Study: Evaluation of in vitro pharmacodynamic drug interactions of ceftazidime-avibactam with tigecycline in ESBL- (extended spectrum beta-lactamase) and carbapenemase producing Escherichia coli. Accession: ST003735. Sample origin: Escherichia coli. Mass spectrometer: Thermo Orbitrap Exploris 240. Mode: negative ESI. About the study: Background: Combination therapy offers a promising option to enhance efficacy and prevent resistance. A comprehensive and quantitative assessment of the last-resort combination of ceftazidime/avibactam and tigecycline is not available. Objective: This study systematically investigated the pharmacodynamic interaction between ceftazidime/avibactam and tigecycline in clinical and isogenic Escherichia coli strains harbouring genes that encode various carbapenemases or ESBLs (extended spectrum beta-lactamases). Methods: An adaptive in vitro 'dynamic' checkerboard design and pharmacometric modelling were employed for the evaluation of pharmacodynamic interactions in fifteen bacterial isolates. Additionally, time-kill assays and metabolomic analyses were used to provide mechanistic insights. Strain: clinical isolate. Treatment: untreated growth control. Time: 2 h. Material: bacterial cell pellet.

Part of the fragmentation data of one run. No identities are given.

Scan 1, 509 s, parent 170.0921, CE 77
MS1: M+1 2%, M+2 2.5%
TOP (above 50% of base peak): m/z 153.066 170.092
HIGH (20-50%): m/z 47.793 60.561 72.009 77.227 94.204 152.280

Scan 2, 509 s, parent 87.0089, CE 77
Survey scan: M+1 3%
TOP (above 50% of base peak): m/z 50.803 87.009

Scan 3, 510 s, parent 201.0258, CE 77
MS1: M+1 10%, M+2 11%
TOP (above 50% of base peak): m/z 59.014
MID (5-20%): m/z 157.037 201.026

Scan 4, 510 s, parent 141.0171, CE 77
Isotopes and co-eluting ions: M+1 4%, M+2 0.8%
TOP (above 50% of base peak): m/z 59.014

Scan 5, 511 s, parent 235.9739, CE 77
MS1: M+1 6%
TOP (above 50% of base peak): m/z 59.014
MID (5-20%): m/z 67.091 108.852 205.206

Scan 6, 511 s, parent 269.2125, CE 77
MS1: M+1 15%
TOP (above 50% of base peak): m/z 269.215
HIGH (20-50%): m/z 80.565
MID (5-20%): m/z 63.332 67.579

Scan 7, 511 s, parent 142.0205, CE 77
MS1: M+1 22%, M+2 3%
TOP (above 50% of base peak): m/z 59.014 60.018
HIGH (20-50%): m/z 88.223 97.077 106.582 129.432
MID (5-20%): m/z 52.389 76.311

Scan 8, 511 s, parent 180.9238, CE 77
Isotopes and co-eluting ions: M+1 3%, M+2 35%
TOP (above 50% of base peak): m/z 83.025
HIGH (20-50%): m/z 63.150 64.692 121.524
MID (5-20%): m/z 48.889 57.464 57.485 69.724 80.357 86.112 95.190 105.247 133.605

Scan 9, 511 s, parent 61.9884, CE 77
TOP (above 50% of base peak): m/z 61.988
MID (5-20%): m/z 45.994

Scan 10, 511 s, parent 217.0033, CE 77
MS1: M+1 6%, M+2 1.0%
TOP (above 50% of base peak): m/z 59.014
HIGH (20-50%): m/z 174.993
MID (5-20%): m/z 217.003
LOW (below 5%): m/z 197.912

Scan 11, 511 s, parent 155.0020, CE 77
TOP (above 50% of base peak): m/z 47.756 53.710 65.784 72.962

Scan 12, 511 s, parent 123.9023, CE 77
TOP (above 50% of base peak): m/z 123.902
MID (5-20%): m/z 45.648 50.710

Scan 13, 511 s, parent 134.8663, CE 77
TOP (above 50% of base peak): m/z 134.866
LOW (below 5%): m/z 47.429 53.406 59.218 79.958 83.817 112.119 119.803 126.716

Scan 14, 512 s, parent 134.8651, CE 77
TOP (above 50% of base peak): m/z 134.866
LOW (below 5%): m/z 52.075 60.031 92.026

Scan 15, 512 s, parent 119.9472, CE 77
TOP (above 50% of base peak): m/z 61.989
MID (5-20%): m/z 67.977 68.076 81.951

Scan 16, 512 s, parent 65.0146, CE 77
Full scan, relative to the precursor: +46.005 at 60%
TOP (above 50% of base peak): m/z 65.015

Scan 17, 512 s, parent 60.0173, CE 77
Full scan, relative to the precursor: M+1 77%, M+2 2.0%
TOP (above 50% of base peak): m/z 60.017

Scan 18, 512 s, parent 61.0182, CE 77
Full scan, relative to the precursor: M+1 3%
TOP (above 50% of base peak): m/z 61.018

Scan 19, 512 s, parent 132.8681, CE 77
TOP (above 50% of base peak): m/z 132.868
LOW (below 5%): m/z 57.408 59.014 130.002

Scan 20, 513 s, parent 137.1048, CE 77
TOP (above 50% of base peak): m/z 137.105
MID (5-20%): m/z 71.963 89.017

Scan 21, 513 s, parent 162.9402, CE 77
TOP (above 50% of base peak): m/z 61.988
MID (5-20%): m/z 50.316 69.373 89.650

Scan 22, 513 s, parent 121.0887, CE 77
TOP (above 50% of base peak): m/z 121.089
MID (5-20%): m/z 41.620 50.468 55.122 66.713 68.120 82.938 98.469

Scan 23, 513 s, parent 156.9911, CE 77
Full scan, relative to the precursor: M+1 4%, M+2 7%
TOP (above 50% of base peak): m/z 59.014
LOW (below 5%): m/z 112.923

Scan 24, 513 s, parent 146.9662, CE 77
TOP (above 50% of base peak): m/z 61.988
LOW (below 5%): m/z 45.994

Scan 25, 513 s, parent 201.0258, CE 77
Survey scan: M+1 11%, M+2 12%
TOP (above 50% of base peak): m/z 59.014
MID (5-20%): m/z 157.036 201.026

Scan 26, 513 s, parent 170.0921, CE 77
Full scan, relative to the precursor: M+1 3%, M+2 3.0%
TOP (above 50% of base peak): m/z 72.009 153.066 170.092
HIGH (20-50%): m/z 40.300 58.775 70.512

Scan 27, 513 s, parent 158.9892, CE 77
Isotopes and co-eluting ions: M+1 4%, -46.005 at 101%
TOP (above 50% of base peak): m/z 59.014
HIGH (20-50%): m/z 116.929
MID (5-20%): m/z 99.926 115.078 116.128

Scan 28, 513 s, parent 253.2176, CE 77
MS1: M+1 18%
TOP (above 50% of base peak): m/z 253.218
MID (5-20%): m/z 76.805

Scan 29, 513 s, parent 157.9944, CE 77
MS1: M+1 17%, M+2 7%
TOP (above 50% of base peak): m/z 57.976 59.014 60.017
HIGH (20-50%): m/z 126.051

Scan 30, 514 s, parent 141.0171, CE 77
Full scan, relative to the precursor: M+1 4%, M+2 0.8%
TOP (above 50% of base peak): m/z 59.014

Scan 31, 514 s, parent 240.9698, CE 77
TOP (above 50% of base peak): m/z 59.014
HIGH (20-50%): m/z 54.229 147.624
MID (5-20%): m/z 67.338 74.806

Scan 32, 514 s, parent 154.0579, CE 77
TOP (above 50% of base peak): m/z 47.999
MID (5-20%): m/z 41.935 133.957

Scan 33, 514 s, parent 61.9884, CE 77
TOP (above 50% of base peak): m/z 61.988
MID (5-20%): m/z 45.994

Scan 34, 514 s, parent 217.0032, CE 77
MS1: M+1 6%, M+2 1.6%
TOP (above 50% of base peak): m/z 59.014
HIGH (20-50%): m/z 174.993
MID (5-20%): m/z 217.003
LOW (below 5%): m/z 73.565 82.625 113.798 173.538

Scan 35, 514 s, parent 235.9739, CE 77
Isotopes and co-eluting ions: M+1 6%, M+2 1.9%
TOP (above 50% of base peak): m/z 59.014
MID (5-20%): m/z 73.697 74.894 78.274 84.366 173.989

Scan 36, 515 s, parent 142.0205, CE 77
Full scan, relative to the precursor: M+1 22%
TOP (above 50% of base peak): m/z 59.014 60.017
MID (5-20%): m/z 40.819 41.187 77.872 130.672

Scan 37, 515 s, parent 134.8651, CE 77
TOP (above 50% of base peak): m/z 134.866
LOW (below 5%): m/z 79.934 112.091 121.086

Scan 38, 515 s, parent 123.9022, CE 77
TOP (above 50% of base peak): m/z 123.902
MID (5-20%): m/z 50.523 52.785 54.025 56.310 94.030

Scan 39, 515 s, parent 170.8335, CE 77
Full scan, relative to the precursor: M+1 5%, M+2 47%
TOP (above 50% of base peak): m/z 170.834
HIGH (20-50%): m/z 45.907 94.925

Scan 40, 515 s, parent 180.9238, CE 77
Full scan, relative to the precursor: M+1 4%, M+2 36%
TOP (above 50% of base peak): m/z 83.025
HIGH (20-50%): m/z 49.792 89.796 99.471 99.994 152.522 152.570 168.055

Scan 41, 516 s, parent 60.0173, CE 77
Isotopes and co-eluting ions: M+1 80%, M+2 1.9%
TOP (above 50% of base peak): m/z 60.017

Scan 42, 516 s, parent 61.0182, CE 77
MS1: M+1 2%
TOP (above 50% of base peak): m/z 61.018
LOW (below 5%): m/z 61.064

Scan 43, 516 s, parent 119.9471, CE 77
TOP (above 50% of base peak): m/z 61.988
MID (5-20%): m/z 115.083

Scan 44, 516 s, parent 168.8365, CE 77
TOP (above 50% of base peak): m/z 168.836
HIGH (20-50%): m/z 44.724 53.642 61.355 69.008

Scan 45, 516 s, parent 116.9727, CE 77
TOP (above 50% of base peak): m/z 73.030
MID (5-20%): m/z 58.987 60.924 78.877 99.926

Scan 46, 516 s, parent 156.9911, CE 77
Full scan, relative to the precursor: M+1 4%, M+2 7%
TOP (above 50% of base peak): m/z 59.014

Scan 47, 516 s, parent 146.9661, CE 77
TOP (above 50% of base peak): m/z 61.988
LOW (below 5%): m/z 45.994

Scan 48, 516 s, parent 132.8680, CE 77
TOP (above 50% of base peak): m/z 132.868
LOW (below 5%): m/z 43.579 46.249 50.608 50.854 62.190 63.595 78.875 88.635 89.599 104.885

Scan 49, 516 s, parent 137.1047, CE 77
TOP (above 50% of base peak): m/z 137.105
MID (5-20%): m/z 68.973 97.133 104.992

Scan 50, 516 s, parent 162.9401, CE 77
TOP (above 50% of base peak): m/z 61.988
MID (5-20%): m/z 40.184 52.571 57.264 60.839 62.327 118.993 143.993

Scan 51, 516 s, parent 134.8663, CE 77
TOP (above 50% of base peak): m/z 134.866
LOW (below 5%): m/z 40.919

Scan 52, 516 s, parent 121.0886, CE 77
TOP (above 50% of base peak): m/z 121.089
MID (5-20%): m/z 42.526 105.282 114.405

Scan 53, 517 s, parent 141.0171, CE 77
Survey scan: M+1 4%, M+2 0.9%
TOP (above 50% of base peak): m/z 59.014

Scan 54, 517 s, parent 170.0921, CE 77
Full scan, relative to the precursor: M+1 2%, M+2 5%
TOP (above 50% of base peak): m/z 72.010 153.066 170.093
HIGH (20-50%): m/z 40.954 83.120 146.960

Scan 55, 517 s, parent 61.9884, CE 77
TOP (above 50% of base peak): m/z 61.988
MID (5-20%): m/z 45.994

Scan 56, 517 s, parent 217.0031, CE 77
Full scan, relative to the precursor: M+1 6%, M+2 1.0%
TOP (above 50% of base peak): m/z 59.014
HIGH (20-50%): m/z 174.993
MID (5-20%): m/z 217.003
LOW (below 5%): m/z 51.940 96.907

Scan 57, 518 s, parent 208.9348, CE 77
TOP (above 50% of base peak): m/z 55.548 58.457 61.798 77.730 84.342 93.654 153.583

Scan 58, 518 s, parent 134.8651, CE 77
TOP (above 50% of base peak): m/z 134.866
LOW (below 5%): m/z 74.083 99.926

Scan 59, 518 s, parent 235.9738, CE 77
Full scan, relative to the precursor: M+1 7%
TOP (above 50% of base peak): m/z 59.014
MID (5-20%): m/z 53.369 76.866 93.958 101.188 103.461 110.210

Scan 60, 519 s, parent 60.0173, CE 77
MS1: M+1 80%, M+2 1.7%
TOP (above 50% of base peak): m/z 60.017

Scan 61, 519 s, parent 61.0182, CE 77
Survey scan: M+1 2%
TOP (above 50% of base peak): m/z 61.018

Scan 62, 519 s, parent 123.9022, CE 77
TOP (above 50% of base peak): m/z 123.902
MID (5-20%): m/z 94.030
LOW (below 5%): m/z 40.686 53.418 69.701 84.044

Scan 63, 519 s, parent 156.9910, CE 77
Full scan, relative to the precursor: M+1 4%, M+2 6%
TOP (above 50% of base peak): m/z 59.014

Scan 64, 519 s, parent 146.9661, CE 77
TOP (above 50% of base peak): m/z 61.988
LOW (below 5%): m/z 45.994

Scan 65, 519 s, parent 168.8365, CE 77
TOP (above 50% of base peak): m/z 168.837
MID (5-20%): m/z 48.024 48.423 52.378 57.463 63.241 123.014

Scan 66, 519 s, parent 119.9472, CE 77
TOP (above 50% of base peak): m/z 61.988
MID (5-20%): m/z 42.967 48.896 113.024

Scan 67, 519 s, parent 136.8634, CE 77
TOP (above 50% of base peak): m/z 136.863
MID (5-20%): m/z 99.927

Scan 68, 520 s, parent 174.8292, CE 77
TOP (above 50% of base peak): m/z 174.829
HIGH (20-50%): m/z 46.740 47.603 113.860

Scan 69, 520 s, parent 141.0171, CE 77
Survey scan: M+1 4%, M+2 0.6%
TOP (above 50% of base peak): m/z 59.014

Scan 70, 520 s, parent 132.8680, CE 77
TOP (above 50% of base peak): m/z 132.868
LOW (below 5%): m/z 95.053

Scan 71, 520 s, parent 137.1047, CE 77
TOP (above 50% of base peak): m/z 137.105
MID (5-20%): m/z 60.776 106.823

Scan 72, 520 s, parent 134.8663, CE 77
TOP (above 50% of base peak): m/z 134.866
LOW (below 5%): m/z 43.952 56.084 99.926

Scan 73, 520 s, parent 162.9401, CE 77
TOP (above 50% of base peak): m/z 61.988
MID (5-20%): m/z 90.776 111.957 122.718

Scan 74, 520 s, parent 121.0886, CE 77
TOP (above 50% of base peak): m/z 121.089
MID (5-20%): m/z 69.970 119.052

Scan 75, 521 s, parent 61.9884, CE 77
TOP (above 50% of base peak): m/z 61.988
MID (5-20%): m/z 45.994

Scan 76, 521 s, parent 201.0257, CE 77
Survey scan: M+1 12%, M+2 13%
TOP (above 50% of base peak): m/z 59.014
MID (5-20%): m/z 157.036 201.026

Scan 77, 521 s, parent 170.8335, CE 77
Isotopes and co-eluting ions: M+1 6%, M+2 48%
TOP (above 50% of base peak): m/z 170.834
MID (5-20%): m/z 43.685 84.176 92.021 105.718 158.517

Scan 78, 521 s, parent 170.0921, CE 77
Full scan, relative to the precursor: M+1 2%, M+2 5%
TOP (above 50% of base peak): m/z 153.066 170.092
HIGH (20-50%): m/z 60.945 72.009

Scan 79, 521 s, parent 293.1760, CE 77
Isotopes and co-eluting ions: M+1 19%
TOP (above 50% of base peak): m/z 220.147 221.155 236.105
MID (5-20%): m/z 65.258 83.385 170.706 205.693 284.620

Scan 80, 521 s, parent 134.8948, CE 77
TOP (above 50% of base peak): m/z 134.895
MID (5-20%): m/z 50.931 99.926

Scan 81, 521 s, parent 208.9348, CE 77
TOP (above 50% of base peak): m/z 52.842 62.289 67.790 188.858 199.791

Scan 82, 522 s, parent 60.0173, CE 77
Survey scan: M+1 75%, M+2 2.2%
TOP (above 50% of base peak): m/z 60.017

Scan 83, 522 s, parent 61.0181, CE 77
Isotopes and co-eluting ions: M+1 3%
TOP (above 50% of base peak): m/z 61.018

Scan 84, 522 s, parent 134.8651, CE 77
TOP (above 50% of base peak): m/z 134.866
LOW (below 5%): m/z 48.003 99.926

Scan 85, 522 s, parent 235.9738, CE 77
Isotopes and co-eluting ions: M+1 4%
TOP (above 50% of base peak): m/z 59.014
MID (5-20%): m/z 50.651 70.636 187.932 208.473

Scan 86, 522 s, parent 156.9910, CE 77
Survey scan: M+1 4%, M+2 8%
TOP (above 50% of base peak): m/z 59.014

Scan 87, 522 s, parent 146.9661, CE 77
TOP (above 50% of base peak): m/z 61.988
LOW (below 5%): m/z 45.994

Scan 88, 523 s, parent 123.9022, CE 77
TOP (above 50% of base peak): m/z 123.902
MID (5-20%): m/z 106.424
LOW (below 5%): m/z 73.953 77.568 93.581

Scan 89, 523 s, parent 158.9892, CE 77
TOP (above 50% of base peak): m/z 59.014 116.929
HIGH (20-50%): m/z 99.926 114.950 133.938

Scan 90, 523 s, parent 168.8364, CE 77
TOP (above 50% of base peak): m/z 168.836
MID (5-20%): m/z 40.799 80.933 103.640 124.770 149.272

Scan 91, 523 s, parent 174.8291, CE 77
TOP (above 50% of base peak): m/z 174.829
MID (5-20%): m/z 56.460 67.960 93.219 109.229 124.873
